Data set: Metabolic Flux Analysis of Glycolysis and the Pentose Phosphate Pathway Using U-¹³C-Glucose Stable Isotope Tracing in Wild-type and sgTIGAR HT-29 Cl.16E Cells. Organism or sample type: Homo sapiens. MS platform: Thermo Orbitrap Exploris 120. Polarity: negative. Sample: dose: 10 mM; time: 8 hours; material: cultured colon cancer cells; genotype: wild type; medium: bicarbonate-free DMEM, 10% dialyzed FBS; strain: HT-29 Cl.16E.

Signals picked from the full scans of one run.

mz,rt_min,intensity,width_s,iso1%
128.0353,6.62,1.2e6,5,12
308.0734,6.62,1.2e6,3,-
143.0462,6.62,1.1e6,3,-
296.0634,6.62,1.0e6,4,25
178.0259,6.62,8.0e5,7,-
316.0596,6.62,6.9e5,3,22
560.5461,6.62,6.1e5,3,64
256.0850,6.62,6.0e5,3,24
131.0261,6.62,5.9e5,10,-
318.0664,6.62,3.8e5,4,40
179.0462,6.62,3.5e5,3,-
210.0884,6.62,3.1e5,3,-
298.5718,6.62,2.6e5,3,-
558.5390,6.62,2.3e5,4,100
258.0916,6.62,2.2e5,2,-
870.1329,6.62,2.0e5,3,99
560.0441,6.62,2.0e5,3,-
133.0143,6.62,1.7e6,4,-
203.0866,6.62,1.6e6,4,-
340.0552,6.62,1.4e6,3,25
201.0710,6.62,9.6e5,4,20
276.1023,6.62,9.5e5,3,-
297.0667,6.62,8.0e5,3,42
638.1439,6.62,6.5e5,7,-
118.0138,6.62,4.5e5,4,-
482.1020,6.62,4.0e5,3,-
277.1056,6.62,3.7e5,4,-
868.6282,6.62,2.6e5,2,-
620.1611,6.62,2.3e5,2,-
651.1077,6.62,2.2e5,5,-
343.0654,6.62,2.0e5,3,-
78.9591,6.63,1.5e6,3,-
173.0092,6.63,1.2e6,4,-
636.1370,6.63,1.0e6,7,-
317.0629,6.63,4.4e5,4,44
342.0620,6.63,4.3e5,3,-
563.0536,6.63,3.5e5,4,91
209.1547,6.63,2.8e5,3,-
198.0407,6.63,2.6e5,8,-
286.0504,6.63,2.4e5,3,-
193.0203,6.63,2.2e5,2,-
152.7873,6.63,2.1e5,2,-
991.6911,6.63,1.9e5,3,-
308.5804,6.63,2.0e6,4,52
308.5750,6.63,5.6e5,2,26
310.0902,6.63,5.6e5,3,-
298.0701,6.63,5.3e5,3,-
309.0768,6.63,4.8e5,3,30
120.0316,6.63,2.7e5,69,-
95.0251,6.63,2.6e5,6,-
154.9474,6.63,2.4e5,4,-
326.0428,6.63,2.2e5,3,-
135.0121,6.63,2.1e5,4,-
309.0868,6.64,3.1e5,4,-
197.0567,6.64,2.4e5,3,-
133.0143,6.64,1.5e6,2,-
273.0017,6.64,1.9e5,3,-
281.0375,6.65,1.3e6,5,-
175.0159,6.65,1.7e6,2,-
634.1300,6.65,1.0e6,7,-
89.0154,6.65,4.9e5,3,-
649.1009,6.65,4.0e5,5,-
639.1477,6.65,3.9e5,7,61
637.1408,6.66,1.2e6,7,-
168.9893,6.66,5.6e5,2,-
78.9590,6.66,9.4e5,1,-
361.9961,6.66,3.5e5,3,-
667.0644,6.67,1.6e6,3,29
334.0320,6.67,5.2e5,3,28
335.0297,6.67,2.9e5,2,30
337.0407,6.67,1.9e5,4,-
669.0716,6.67,9.1e5,3,49
333.0286,6.67,7.3e5,3,27
656.1118,6.67,2.6e5,4,-
335.0353,6.67,2.6e5,3,42
658.1190,6.67,2.5e5,6,-
78.9590,6.68,9.3e5,1,-
671.0800,6.68,4.1e5,4,63
334.0263,6.68,2.7e5,3,-
96.0091,6.68,1.9e5,6,-
449.0406,6.68,4.3e5,4,-
689.0460,6.68,2.0e5,4,-
141.0170,6.69,1.3e6,3,-
447.0339,6.69,1.0e6,5,-
655.1086,6.69,1.0e6,4,-
442.0171,6.69,5.4e5,5,-
677.0903,6.69,4.1e5,4,35
659.1228,6.69,3.5e5,5,52
657.1160,6.69,6.5e5,4,-
116.0257,6.70,1.1e6,2,-
448.0373,6.70,7.8e5,5,-
130.0874,6.70,2.3e5,72,-
679.0978,6.70,3.0e5,4,40
194.9058,6.71,1.3e6,1,-
201.0255,6.71,6.4e5,5,-
133.0143,6.71,1.5e6,9,-
135.0210,6.72,7.1e5,2,-
189.0405,6.72,2.7e5,3,-
116.9286,6.73,7.4e5,3,-
146.9660,6.74,5.9e5,4,-
194.9058,6.74,1.9e6,4,-
272.8832,6.74,2.8e5,4,-
116.9286,6.75,7.5e5,2,-
197.0398,6.75,8.0e5,1,-
135.0210,6.76,7.2e5,5,-
134.8947,6.76,4.2e5,16,-
452.0825,6.76,1.0e6,4,14
116.9286,6.76,7.6e5,1,-
474.0644,6.76,2.0e5,5,24
177.0225,6.77,3.2e5,1,-
115.0222,6.77,1.7e6,2,-
115.0037,6.77,5.1e5,5,14
295.9844,6.78,6.3e5,4,-
173.0091,6.78,5.1e5,1,16
87.0087,6.78,4.8e5,4,-
86.0328,6.78,2.5e5,4,-
201.0255,6.78,5.1e5,2,-
290.9677,6.78,3.3e5,3,-
88.0121,6.78,3.0e5,4,-
89.0154,6.78,2.1e5,4,-
114.0189,6.79,1.7e6,3,-
116.0256,6.79,8.9e5,3,-
168.9894,6.79,5.4e5,7,-
85.0295,6.79,2.5e5,4,-
117.0104,6.79,2.4e5,4,-
115.0222,6.79,1.9e6,2,-
197.0398,6.79,1.7e6,4,-
408.0117,6.79,1.4e6,4,28
579.0271,6.79,1.3e6,3,18
402.9949,6.79,1.2e6,4,11
192.0231,6.79,1.1e6,2,-
589.0606,6.79,1.0e6,4,-
297.0002,6.79,7.9e5,3,20
175.0162,6.79,7.8e5,1,21
584.0439,6.79,7.7e5,3,-
173.0092,6.79,6.1e5,2,13
294.9934,6.79,5.5e5,3,13
118.0412,6.79,3.7e5,3,-
299.0069,6.79,3.5e5,3,-
178.0259,6.79,3.4e5,3,-
411.0217,6.79,2.6e5,4,-
129.0194,6.79,2.5e5,4,-
88.9880,6.79,2.3e5,9,-
131.0261,6.79,2.2e5,3,-
296.0038,6.79,2.0e5,3,15
339.0471,6.79,1.9e5,3,-
633.0242,6.79,1.9e5,4,-
612.0458,6.79,1.8e6,4,30
607.0292,6.79,1.5e6,4,12
614.0524,6.79,7.1e5,4,45
410.0184,6.79,5.1e5,4,-
636.0345,6.79,4.2e5,5,52
300.0103,6.79,3.1e5,3,-
650.0027,6.79,2.3e5,4,-
89.0429,6.79,2.3e5,4,-
601.0090,6.79,2.2e5,4,20
611.0426,6.79,2.0e5,4,-
634.0278,6.80,1.1e6,5,38
629.0110,6.80,9.9e5,5,14
168.9894,6.80,5.3e5,9,-
631.5192,6.80,2.5e5,3,57
620.5284,6.80,2.3e5,4,62
175.0158,6.80,8.3e5,2,-
116.9286,6.80,7.4e5,2,-
656.0098,6.80,3.9e5,5,39
203.0866,6.80,2.5e5,4,-
177.0226,6.81,4.0e5,3,-
650.9922,6.81,3.6e5,5,-
135.0210,6.82,6.8e5,3,-
115.0037,6.82,4.7e5,3,-
201.0255,6.82,4.8e5,11,-
738.0129,6.82,2.0e5,5,-
141.0171,6.83,1.7e6,2,-
116.9286,6.84,9.1e5,2,-
272.8832,6.84,3.2e5,14,-
195.9058,6.84,3.1e5,15,9
141.0170,6.85,2.0e6,2,-
282.9577,6.94,2.6e5,15,-
223.0201,6.96,2.4e5,106,-
305.0231,6.99,3.3e5,45,-
387.0262,6.99,2.3e5,15,-
116.9725,7.00,2.3e5,21,-
201.0255,7.01,4.2e5,57,-
96.9696,7.06,2.8e5,5,-
168.9894,7.09,4.8e5,17,-
501.1168,7.09,2.2e5,13,-
255.1075,7.09,1.4e6,10,10
258.0820,7.09,1.1e6,8,7
369.1980,7.09,6.2e5,6,-
231.0630,7.09,2.9e5,9,9
131.0826,7.10,1.6e6,8,-
533.2043,7.10,1.9e5,7,21
96.9696,7.11,2.9e5,2,-
141.0170,7.12,1.8e6,4,-
337.1106,7.12,2.4e5,10,13
156.0779,7.12,2.0e5,9,-
154.9474,7.13,3.8e5,48,-
419.1137,7.13,2.8e5,11,-
96.9696,7.15,2.8e5,9,-
78.9590,7.16,2.3e5,2,-
